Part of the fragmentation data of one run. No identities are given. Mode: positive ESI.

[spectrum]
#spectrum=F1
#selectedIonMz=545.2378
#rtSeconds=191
Ion m/z,Intensity
181.0502,100
283.1494,81
321.1204,66
307.1505,65
265.1054,51
123.0390,47
265.1397,47
323.1388,40
289.0930,39
225.1137,38

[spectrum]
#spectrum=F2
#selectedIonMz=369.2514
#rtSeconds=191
Ion m/z,Intensity
367.2065,100
218.1292,73
367.1691,63
349.1929,34
205.0812,29
136.0481,26
177.0562,24
212.0902,24
283.0274,22
351.2098,21

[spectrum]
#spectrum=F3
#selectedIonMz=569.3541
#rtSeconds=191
Ion m/z,Intensity
309.1660,100
307.1536,77
325.1588,60
311.1407,58
181.0497,57
323.1484,54
308.1544,52
123.0408,51
205.0481,49
327.1317,45

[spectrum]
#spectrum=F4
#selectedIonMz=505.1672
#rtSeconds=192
Ion m/z,Intensity
265.1406,100
181.0491,82
265.1026,58
277.1040,51
263.1373,46
279.1217,46
220.0370,37
319.1415,36
267.1591,34
323.1557,34

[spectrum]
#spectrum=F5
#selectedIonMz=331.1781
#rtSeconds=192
Ion m/z,Intensity
137.0594,100
165.0686,86
225.0918,81
227.1070,76
195.0800,75
210.0671,69
181.0640,65
194.0718,65
223.0781,62
153.0686,61

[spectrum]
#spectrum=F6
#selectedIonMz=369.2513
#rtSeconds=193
Ion m/z,Intensity
148.0489,100
218.1284,90
367.2083,82
236.1387,60
367.1654,56
351.2076,30
136.0514,26
237.1399,22
219.0712,19
309.1602,18

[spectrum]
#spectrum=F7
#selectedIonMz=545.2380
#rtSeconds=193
Ion m/z,Intensity
181.0535,100
283.1509,83
267.1583,73
383.1457,49
307.1516,47
167.0685,46
291.1170,45
185.0834,42
202.1143,42
225.1823,37

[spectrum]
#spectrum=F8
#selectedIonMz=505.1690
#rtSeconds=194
Ion m/z,Intensity
267.1557,100
265.1401,63
265.1042,35
261.1079,22
268.1667,21
163.0719,17
177.0590,16
251.1220,16
162.0283,14
291.1078,14

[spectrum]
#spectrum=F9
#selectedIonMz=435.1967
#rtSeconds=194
Ion m/z,Intensity
181.0490,100
167.0700,48
233.0815,33
182.0528,32
325.1133,27
145.0655,24
153.0556,23
107.0523,22
132.0931,18
108.0206,17

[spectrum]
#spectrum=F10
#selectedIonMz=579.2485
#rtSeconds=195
Ion m/z,Intensity
167.0697,100
181.0481,35
267.1561,32
387.1423,17
173.0596,16
339.1778,14
205.0830,14
168.0734,13
233.0793,12
235.1014,12

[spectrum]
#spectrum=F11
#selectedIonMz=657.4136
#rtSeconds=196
Ion m/z,Intensity
181.0488,100
151.0389,69
182.0526,22
267.1500,21
413.2253,19
525.2841,18
201.0891,17
137.0621,16
369.2277,15
152.1092,14

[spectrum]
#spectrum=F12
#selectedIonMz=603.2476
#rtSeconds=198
Ion m/z,Intensity
441.1514,100
440.1445,98
267.1574,83
228.0984,76
181.0504,69
317.1450,63
260.1519,62
363.1801,61
355.1655,60
340.1320,58

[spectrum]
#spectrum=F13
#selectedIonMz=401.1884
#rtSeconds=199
Ion m/z,Intensity
156.0571,100
167.0693,61
217.0848,57
315.0879,35
293.0822,32
323.1221,30
189.0594,30
269.0797,27
248.0876,27
218.0826,27

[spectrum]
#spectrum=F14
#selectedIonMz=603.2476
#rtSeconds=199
Ion m/z,Intensity
441.1494,100
267.1557,77
181.0471,68
440.1436,59
442.1490,51
217.0842,46
140.0473,39
339.1027,37
293.1274,35
185.0439,34

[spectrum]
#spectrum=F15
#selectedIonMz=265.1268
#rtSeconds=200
Ion m/z,Intensity
115.0542,100
190.0629,62
156.0562,61
173.0618,47
147.0444,44
128.0625,43
117.0682,38
145.0650,34
131.0487,30
103.0537,29

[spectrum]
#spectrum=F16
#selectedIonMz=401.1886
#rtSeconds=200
Ion m/z,Intensity
217.0851,100
315.0880,69
156.0564,67
167.0707,46
181.0513,45
282.0948,43
330.1096,36
309.1096,36
144.0538,35
265.0851,35

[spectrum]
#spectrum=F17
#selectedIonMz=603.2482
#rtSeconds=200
Ion m/z,Intensity
181.0486,100
441.1500,92
440.1418,90
363.1383,42
307.1507,40
475.1224,39
309.1606,31
309.1006,29
339.1755,28
442.1617,27

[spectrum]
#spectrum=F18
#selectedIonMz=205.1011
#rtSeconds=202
Ion m/z,Intensity
115.0549,100
147.0428,61
102.0472,40
130.0410,23
127.0522,21
190.0650,15
175.0381,15
103.0500,14
116.0594,13
160.0559,11

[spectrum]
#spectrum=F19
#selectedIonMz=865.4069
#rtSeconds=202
Ion m/z,Intensity
603.2026,100
285.1306,51
604.2081,35
605.2120,10
283.1522,10
441.1472,7
291.1201,6
440.1443,6
185.0442,4
286.1314,4

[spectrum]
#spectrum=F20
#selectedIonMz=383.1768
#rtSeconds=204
Ion m/z,Intensity
248.1426,100
150.0657,69
249.1431,52
381.2178,40
365.1970,32
229.0514,29
231.0717,24
95.0836,20
250.1432,20
260.0699,20

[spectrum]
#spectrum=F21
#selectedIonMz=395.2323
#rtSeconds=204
Ion m/z,Intensity
393.1783,100
135.0803,89
138.0694,69
174.1287,67
138.9893,63
105.0710,62
150.1045,62
165.0682,62
209.9815,60
129.0701,59

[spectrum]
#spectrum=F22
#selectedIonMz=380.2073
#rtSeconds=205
Ion m/z,Intensity
248.1390,100
150.0659,36
149.0604,18
249.1429,13
107.0884,12
365.1905,10
98.9776,10
123.9712,9
206.0751,9
380.2084,9

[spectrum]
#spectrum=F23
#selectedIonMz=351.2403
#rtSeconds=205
Ion m/z,Intensity
234.0876,100
151.0345,96
110.9743,91
349.1919,80
131.0771,76
333.1298,76
335.1596,76
151.0757,70
198.0812,67
131.0484,66

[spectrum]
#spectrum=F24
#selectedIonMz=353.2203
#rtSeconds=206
Ion m/z,Intensity
351.1761,100
351.2121,41
107.0824,27
182.0874,26
231.0843,23
148.0497,20
104.0362,18
324.3137,18
252.8271,18
135.0788,17

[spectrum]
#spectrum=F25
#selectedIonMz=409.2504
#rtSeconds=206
Ion m/z,Intensity
407.1959,100
391.2084,56
365.2126,54
265.1413,53
249.1118,53
121.0681,50
407.2379,47
255.0528,46
406.1906,41
133.0319,38

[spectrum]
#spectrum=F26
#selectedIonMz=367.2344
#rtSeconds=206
Ion m/z,Intensity
365.1933,100
349.2027,83
119.0809,76
183.1005,59
185.1160,55
192.1044,50
123.0836,44
133.1007,43
135.0863,43
287.3565,43

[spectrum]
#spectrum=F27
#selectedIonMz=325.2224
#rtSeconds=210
Ion m/z,Intensity
323.1849,100
136.0759,44
181.0652,40
125.0964,35
205.0660,35
323.1482,33
279.1500,32
153.0526,29
162.0989,27
126.0346,27

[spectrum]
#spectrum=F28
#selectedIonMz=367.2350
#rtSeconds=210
Ion m/z,Intensity
349.1962,100
365.1930,82
350.2043,45
249.1462,35
211.0832,29
349.2360,28
347.1878,25
185.1160,21
105.0711,21
107.0859,20

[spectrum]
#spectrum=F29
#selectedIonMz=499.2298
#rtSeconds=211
Ion m/z,Intensity
137.0594,100
151.0405,68
162.0876,54
128.0632,51
309.1569,46
335.1788,44
497.2674,43
345.1101,41
435.2852,40
284.1562,39

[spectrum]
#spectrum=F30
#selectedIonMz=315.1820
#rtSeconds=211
Ion m/z,Intensity
107.0487,100
133.0646,23
105.0690,21
108.0512,14
149.0564,7
115.0541,5
121.0648,4
103.0560,4
121.1009,4
274.1398,4

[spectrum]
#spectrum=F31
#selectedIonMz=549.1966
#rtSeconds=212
Ion m/z,Intensity
283.1444,100
305.1295,99
400.2091,92
307.1501,87
317.1574,87
366.1837,84
351.1505,80
335.1586,76
334.0766,75
265.1496,73

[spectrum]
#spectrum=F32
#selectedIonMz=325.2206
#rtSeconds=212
Ion m/z,Intensity
181.0475,100
135.0810,79
280.0215,69
147.0859,66
119.0863,65
149.0960,60
254.1029,59
121.0922,56
229.0243,56
323.1800,55

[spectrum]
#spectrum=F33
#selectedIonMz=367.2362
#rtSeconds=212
Ion m/z,Intensity
349.1976,100
365.1967,94
105.0731,38
185.1174,33
251.1243,32
223.0904,25
191.0722,25
270.0949,24
161.1003,23
169.0832,22

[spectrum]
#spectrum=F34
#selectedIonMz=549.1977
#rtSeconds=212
Ion m/z,Intensity
181.0548,100
367.2012,95
350.1053,88
227.0642,87
307.1537,86
351.1967,82
133.0847,81
247.1323,74
265.1406,73
219.0627,72

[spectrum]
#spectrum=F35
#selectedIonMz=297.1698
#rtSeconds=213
Ion m/z,Intensity
211.0748,100
219.0776,61
165.0708,61
205.0622,50
220.0876,50
153.0714,49
190.0795,49
178.0799,46
183.0789,45
237.0928,44

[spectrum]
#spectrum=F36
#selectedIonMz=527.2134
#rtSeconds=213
Ion m/z,Intensity
181.0500,100
185.0813,18
153.0555,18
182.0508,12
154.0613,11
199.0591,7
125.0596,7
140.0459,6
110.0360,6
155.0672,6

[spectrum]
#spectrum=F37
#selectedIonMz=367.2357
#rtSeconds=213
Ion m/z,Intensity
365.1930,100
349.1957,92
185.1139,48
223.1268,26
183.1531,25
350.2097,24
309.1547,23
212.0761,21
250.1478,21
178.0528,20

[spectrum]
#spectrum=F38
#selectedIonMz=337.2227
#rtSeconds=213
Ion m/z,Intensity
151.0979,100
100.0509,59
143.0915,58
319.2029,57
65.0548,56
149.0807,54
317.1379,54
142.1060,53
107.0849,50
161.0614,50

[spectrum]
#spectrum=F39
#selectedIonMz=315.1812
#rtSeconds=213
Ion m/z,Intensity
107.0493,100
133.0629,31
105.0699,29
152.0576,23
129.0680,22
199.0791,18
149.0610,18
155.0853,18
133.1002,17
210.0625,17

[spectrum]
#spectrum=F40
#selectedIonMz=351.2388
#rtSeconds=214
Ion m/z,Intensity
333.2065,100
349.1636,65
237.1178,61
141.0673,57
129.0697,49
253.1024,48
117.0541,46
107.0906,39
109.0678,37
183.0817,36

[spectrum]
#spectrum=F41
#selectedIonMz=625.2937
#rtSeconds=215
Ion m/z,Intensity
181.0490,100
153.0547,16
182.0542,11
265.1429,8
140.0482,7
325.0930,7
349.2082,6
205.1293,6
137.0578,5
337.2014,5

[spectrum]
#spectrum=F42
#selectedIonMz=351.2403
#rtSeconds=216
Ion m/z,Intensity
333.2017,100
349.2021,99
207.0556,75
333.1741,61
211.0781,57
147.0505,48
152.0134,48
222.1520,48
126.0636,46
151.0539,45

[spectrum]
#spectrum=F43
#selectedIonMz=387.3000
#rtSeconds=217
Ion m/z,Intensity
205.1315,100
178.1204,38
206.1331,25
123.0421,9
183.0439,8
167.0719,7
135.1157,7
131.0858,6
161.0957,6
117.0863,5

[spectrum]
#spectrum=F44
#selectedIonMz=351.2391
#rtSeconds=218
Ion m/z,Intensity
333.2019,100
293.1715,71
349.2032,68
251.1322,60
151.0710,49
115.0534,46
294.1788,43
231.1357,42
236.1019,42
167.0690,40

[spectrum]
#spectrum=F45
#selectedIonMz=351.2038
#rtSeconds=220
Ion m/z,Intensity
235.0970,100
349.1988,69
333.2064,35
277.1075,32
349.1698,28
335.2113,21
236.0995,20
146.0586,18
251.1185,16
131.0887,15

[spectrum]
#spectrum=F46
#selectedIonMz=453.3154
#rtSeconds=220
Ion m/z,Intensity
451.2599,100
435.2650,28
207.0653,20
151.0391,16
436.2672,15
167.0725,15
253.0942,15
147.0468,15
433.2072,15
251.1255,15

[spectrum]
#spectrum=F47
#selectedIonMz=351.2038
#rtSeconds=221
Ion m/z,Intensity
235.0945,100
277.1041,33
293.1315,31
107.0842,26
349.1512,22
349.1944,21
333.2038,20
159.0830,20
211.0980,18
163.1067,17

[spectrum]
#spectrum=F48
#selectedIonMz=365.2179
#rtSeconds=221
Ion m/z,Intensity
363.2095,100
349.1954,96
161.0976,66
167.0669,62
195.0964,62
251.1253,60
363.1373,59
169.0778,54
347.1848,53
109.0647,50

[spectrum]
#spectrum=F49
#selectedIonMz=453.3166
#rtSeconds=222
Ion m/z,Intensity
451.2648,100
393.2235,23
435.2686,21
177.0537,16
205.0536,15
433.2503,15
251.1241,14
335.1456,12
162.0899,12
190.1001,11

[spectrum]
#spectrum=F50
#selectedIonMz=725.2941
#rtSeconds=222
Ion m/z,Intensity
169.1036,100
181.0494,100
383.1476,98
141.0692,97
159.1200,96
367.2143,95
161.0547,93
149.0975,92
129.0712,87
203.1480,87

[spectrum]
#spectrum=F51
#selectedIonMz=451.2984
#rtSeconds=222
Ion m/z,Intensity
449.2168,100
449.2495,78
226.1141,49
433.2193,46
249.1480,45
433.2498,45
389.2191,42
375.1763,41
351.1752,41
111.0800,38

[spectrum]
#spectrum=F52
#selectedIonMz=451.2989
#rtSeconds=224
Ion m/z,Intensity
435.2695,100
433.2578,71
449.2424,59
184.0752,48
279.1100,41
449.1791,39
277.1375,34
335.1802,33
123.0414,33
227.0599,32

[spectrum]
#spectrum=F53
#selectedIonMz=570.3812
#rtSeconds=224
Ion m/z,Intensity
184.0727,100
305.1330,28
567.3106,18
125.0000,14
568.3030,13
367.2113,13
305.1675,13
181.0742,12
309.1418,12
104.1058,11

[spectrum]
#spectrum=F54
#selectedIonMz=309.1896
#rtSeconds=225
Ion m/z,Intensity
143.0842,100
105.0680,97
131.1030,68
136.0904,68
95.0836,66
95.0215,64
262.2147,64
181.0518,63
137.0606,59
165.1294,59

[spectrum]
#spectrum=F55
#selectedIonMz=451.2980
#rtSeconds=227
Ion m/z,Intensity
449.2516,100
435.2721,60
433.2587,34
261.1339,30
335.1473,29
197.0833,28
173.0426,27
365.2274,26
333.1805,26
151.0415,25

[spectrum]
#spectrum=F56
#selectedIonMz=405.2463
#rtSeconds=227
Ion m/z,Intensity
205.1304,100
167.0676,73
153.0527,70
389.2030,68
403.2114,61
63.0321,59
93.0700,56
263.1278,56
183.0841,55
218.0657,55

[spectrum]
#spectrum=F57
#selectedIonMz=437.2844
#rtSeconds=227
Ion m/z,Intensity
435.2331,100
249.1440,31
391.2213,22
251.1253,22
157.0996,20
181.0475,20
419.2421,19
379.2501,18
139.0432,17
361.2039,17

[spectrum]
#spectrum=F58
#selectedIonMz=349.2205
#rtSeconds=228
Ion m/z,Intensity
135.0798,100
128.0629,63
167.0669,58
201.0899,52
347.1868,49
194.1102,44
200.0394,43
98.0814,40
314.1449,38
129.0143,37

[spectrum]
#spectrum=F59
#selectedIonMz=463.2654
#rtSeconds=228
Ion m/z,Intensity
107.0474,100
131.0499,92
463.2624,43
173.0600,38
133.0643,35
155.0524,32
249.1492,32
233.0819,31
145.0628,28
165.0643,28

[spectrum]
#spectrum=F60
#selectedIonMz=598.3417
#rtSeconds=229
Ion m/z,Intensity
184.0732,100
595.3372,16
124.9993,14
596.3470,9
185.0746,8
167.0726,6
107.0499,6
174.0605,5
479.2843,5
187.1141,5

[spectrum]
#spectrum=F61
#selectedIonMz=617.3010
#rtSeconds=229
Ion m/z,Intensity
485.2232,100
437.2198,83
173.0571,81
151.0757,77
190.0708,74
265.1459,73
145.0631,72
161.0648,71
149.0618,70
173.0987,67

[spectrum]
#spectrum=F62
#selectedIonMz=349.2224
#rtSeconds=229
Ion m/z,Intensity
347.1828,100
109.0642,92
105.0702,82
125.0941,81
333.2169,76
153.0915,66
333.1971,55
104.0523,50
154.0526,50
156.0956,50

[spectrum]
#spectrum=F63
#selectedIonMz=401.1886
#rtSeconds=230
Ion m/z,Intensity
217.0858,100
167.0692,67
235.0743,52
315.0825,52
219.0812,47
202.0614,42
236.0878,41
147.0462,38
208.0505,36
330.1120,34

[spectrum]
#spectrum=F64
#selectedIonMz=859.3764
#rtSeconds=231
Ion m/z,Intensity
441.1526,100
442.1494,29
193.1245,16
137.0583,16
391.2184,12
197.0611,11
451.2627,11
419.1946,11
121.1072,11
121.0637,10

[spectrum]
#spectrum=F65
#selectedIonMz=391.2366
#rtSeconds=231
Ion m/z,Intensity
389.2547,100
251.1244,76
373.2014,56
333.1650,50
109.0669,34
389.1988,34
179.1077,31
251.0719,30
258.1352,30
375.2053,29

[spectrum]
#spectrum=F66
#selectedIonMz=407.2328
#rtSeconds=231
Ion m/z,Intensity
251.1254,100
252.1303,33
405.2315,31
293.1347,28
233.1150,22
389.1953,19
247.1331,18
123.0490,18
167.0678,18
159.1214,16

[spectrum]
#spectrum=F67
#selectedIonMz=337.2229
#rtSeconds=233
Ion m/z,Intensity
194.0867,100
142.8347,89
121.1053,84
209.1152,84
132.9608,81
149.9999,77
163.0389,77
105.0700,74
157.1036,74
144.1830,73

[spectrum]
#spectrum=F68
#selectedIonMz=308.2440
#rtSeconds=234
Ion m/z,Intensity
290.2116,100
122.0597,65
136.0769,61
262.2149,36
192.1396,33
179.1276,22
94.0664,21
135.0680,19
291.2146,16
123.0680,16

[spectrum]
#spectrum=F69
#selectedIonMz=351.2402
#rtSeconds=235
Ion m/z,Intensity
349.1985,100
333.2004,68
334.2019,13
331.1914,13
335.1199,12
117.0689,11
176.9873,10
161.1104,9
173.1407,9
335.1769,9

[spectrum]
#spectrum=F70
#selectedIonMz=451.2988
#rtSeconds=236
Ion m/z,Intensity
449.2511,100
393.2184,46
251.1261,44
244.0911,40
335.1829,38
173.0936,36
209.1229,34
149.0976,32
431.2373,31
310.1641,31

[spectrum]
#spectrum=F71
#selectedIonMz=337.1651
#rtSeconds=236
Ion m/z,Intensity
335.1842,100
119.0872,18
147.0310,14
277.7496,14
97.0835,13
150.0703,12
147.0600,12
179.0628,12
211.1558,12
274.0568,11

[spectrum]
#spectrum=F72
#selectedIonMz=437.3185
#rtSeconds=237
Ion m/z,Intensity
435.2372,100
419.2791,39
107.0472,29
417.2600,24
119.0872,23
349.2260,19
378.2176,19
95.8725,18
160.0850,18
173.1198,18

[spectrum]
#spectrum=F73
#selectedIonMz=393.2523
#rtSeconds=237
Ion m/z,Intensity
391.2079,100
251.1232,94
121.0679,60
373.1943,50
149.0221,48
333.1985,47
139.0431,46
105.0689,46
175.1562,44
121.0338,42

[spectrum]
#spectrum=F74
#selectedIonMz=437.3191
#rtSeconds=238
Ion m/z,Intensity
435.2339,100
419.2733,40
377.2335,28
420.2761,18
165.0374,17
167.0709,17
418.2272,16
419.2120,16
134.0589,15
145.1045,15

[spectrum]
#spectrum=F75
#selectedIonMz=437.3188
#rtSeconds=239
Ion m/z,Intensity
435.2346,100
121.0645,32
419.2664,23
141.0907,21
319.1840,20
417.2251,19
165.0892,19
420.2674,18
265.1013,17
308.2307,17

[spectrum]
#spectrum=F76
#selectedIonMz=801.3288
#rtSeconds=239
Ion m/z,Intensity
175.0356,100
399.1380,89
131.0879,87
181.0493,83
435.2428,74
176.1128,66
317.0984,66
169.1050,62
151.0376,59
391.2150,59

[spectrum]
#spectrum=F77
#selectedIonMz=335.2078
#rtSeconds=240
Ion m/z,Intensity
181.0483,100
105.0691,95
277.1771,80
115.0489,61
237.1252,61
109.0624,59
144.0923,58
167.0691,56
317.2013,56
97.0620,55

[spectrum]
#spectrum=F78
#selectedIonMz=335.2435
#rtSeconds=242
Ion m/z,Intensity
119.0873,100
273.1461,77
56.0160,67
319.1953,65
137.0568,63
146.1044,63
210.1661,62
194.1161,60
152.0576,59
301.1881,57

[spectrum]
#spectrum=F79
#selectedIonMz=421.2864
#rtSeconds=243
Ion m/z,Intensity
419.2400,100
251.1597,35
419.1892,29
273.1427,21
291.1527,19
403.2306,19
315.0905,19
145.0606,18
181.0423,18
179.0518,17

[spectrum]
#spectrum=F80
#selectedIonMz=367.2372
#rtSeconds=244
Ion m/z,Intensity
209.1151,100
151.0367,90
181.1199,90
163.1103,84
232.0647,79
365.2045,78
222.1222,73
131.0812,71
365.2331,70
307.1906,63

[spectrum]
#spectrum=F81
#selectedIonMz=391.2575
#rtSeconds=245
Ion m/z,Intensity
245.1387,100
125.0972,94
389.1978,84
262.1177,80
136.0523,75
107.0853,73
123.0807,72
177.0851,64
149.0979,63
217.1427,62

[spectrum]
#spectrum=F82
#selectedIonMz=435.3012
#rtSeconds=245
Ion m/z,Intensity
433.2556,100
417.2663,60
335.1818,43
251.1593,41
419.2731,36
291.1948,35
133.0617,32
433.2203,29
279.1581,29
121.0638,27

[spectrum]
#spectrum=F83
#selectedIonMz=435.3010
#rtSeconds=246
Ion m/z,Intensity
417.2553,100
419.2697,77
433.2461,59
336.1925,58
335.1854,51
335.2226,49
181.0835,46
251.1162,43
153.0854,41
377.2287,41

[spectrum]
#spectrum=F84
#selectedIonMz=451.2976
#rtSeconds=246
Ion m/z,Intensity
335.1831,100
449.2476,56
393.2214,25
336.1867,25
251.1596,20
333.1728,18
333.1684,16
377.1923,13
165.0880,11
347.2191,11

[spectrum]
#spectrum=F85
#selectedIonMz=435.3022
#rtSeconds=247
Ion m/z,Intensity
335.1805,100
417.2577,100
433.2529,89
433.2159,66
161.0613,65
419.2737,62
415.2176,50
123.0792,49
263.1400,49
181.0484,46

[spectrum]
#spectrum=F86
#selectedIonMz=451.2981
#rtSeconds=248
Ion m/z,Intensity
335.1835,100
449.2461,70
393.2273,29
433.2520,27
251.1273,18
434.2615,18
377.1927,18
291.1617,17
333.2033,17
309.1619,15

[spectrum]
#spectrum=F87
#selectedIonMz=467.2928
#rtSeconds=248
Ion m/z,Intensity
465.2803,100
251.1238,74
275.1224,29
252.1329,27
233.1135,23
308.1228,23
205.1315,21
467.2942,21
234.1110,21
165.0888,20

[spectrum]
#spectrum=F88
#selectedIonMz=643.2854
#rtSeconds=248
Ion m/z,Intensity
181.0504,100
167.0692,72
191.0679,58
417.1620,51
173.0572,36
208.0736,30
149.0932,29
118.0389,28
107.0488,27
145.0606,27

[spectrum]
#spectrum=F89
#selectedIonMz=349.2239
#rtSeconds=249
Ion m/z,Intensity
331.1880,100
147.1110,86
171.1141,82
247.1867,82
133.1009,80
334.1992,80
159.1016,77
163.1159,73
232.2135,73
319.7250,73

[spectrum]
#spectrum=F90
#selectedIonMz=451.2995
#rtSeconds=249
Ion m/z,Intensity
335.1823,100
449.2456,85
349.2032,53
251.1270,47
433.2568,46
310.1775,37
393.2243,34
291.1591,33
309.1681,30
431.2408,27

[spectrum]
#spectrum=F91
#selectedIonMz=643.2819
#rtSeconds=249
Ion m/z,Intensity
167.0709,100
181.0479,55
191.0710,37
417.1529,24
109.0655,24
147.0450,22
161.0555,20
123.0811,18
203.0759,17
147.0797,17

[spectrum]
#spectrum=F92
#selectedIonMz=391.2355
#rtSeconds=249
Ion m/z,Intensity
149.0205,100
389.1927,96
373.1920,54
213.1230,48
194.0637,46
389.2440,46
107.0876,44
123.1249,43
188.0171,41
95.0896,40

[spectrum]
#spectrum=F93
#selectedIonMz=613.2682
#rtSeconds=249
Ion m/z,Intensity
181.0492,100
167.0692,74
151.0416,47
323.0929,43
137.0585,37
191.0724,37
355.1183,35
161.0580,28
151.0671,26
209.0810,26

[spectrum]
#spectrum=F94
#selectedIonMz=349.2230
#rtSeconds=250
Ion m/z,Intensity
224.0652,100
145.0609,95
215.1425,89
193.1258,87
347.1811,87
293.1705,86
218.0663,84
107.0928,81
105.9578,79
145.0992,79

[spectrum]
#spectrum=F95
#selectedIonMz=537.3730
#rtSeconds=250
Ion m/z,Intensity
535.3214,100
261.1077,23
534.3068,10
297.1675,9
237.1087,8
107.0951,7
262.1079,7
337.1628,7
165.0891,7
163.1097,7

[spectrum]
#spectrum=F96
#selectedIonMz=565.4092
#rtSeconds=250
Ion m/z,Intensity
563.3526,100
261.1484,23
261.1159,20
184.0732,19
161.0969,17
563.2755,17
465.2779,16
275.0593,16
146.0397,15
167.0733,15

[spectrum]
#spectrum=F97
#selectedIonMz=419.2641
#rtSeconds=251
Ion m/z,Intensity
213.1116,100
227.1294,94
231.1239,77
171.1004,74
125.0968,72
157.0879,58
245.1369,58
401.2227,55
417.2280,53
177.0906,52

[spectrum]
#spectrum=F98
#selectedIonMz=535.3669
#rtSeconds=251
Ion m/z,Intensity
533.2894,100
519.3276,89
517.3123,55
261.1096,54
251.1270,44
351.2238,44
199.0945,43
237.0846,42
163.0740,40
433.2236,40

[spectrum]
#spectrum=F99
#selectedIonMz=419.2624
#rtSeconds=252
Ion m/z,Intensity
231.1225,100
213.1114,75
167.0713,70
171.1004,57
139.0752,51
227.1287,46
181.0486,45
149.0953,44
173.0576,38
245.1357,38

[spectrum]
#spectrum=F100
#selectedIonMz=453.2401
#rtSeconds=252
Ion m/z,Intensity
451.2662,100
433.2537,29
209.0785,22
251.1262,21
335.1876,21
336.1930,17
151.0741,16
261.1157,16
309.1656,16
215.0694,15

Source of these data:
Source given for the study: LapTop
Mass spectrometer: maXis
Study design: 47 runs from 96-well plate positions, measured on a maXis instrument.
Title: LapTop v2
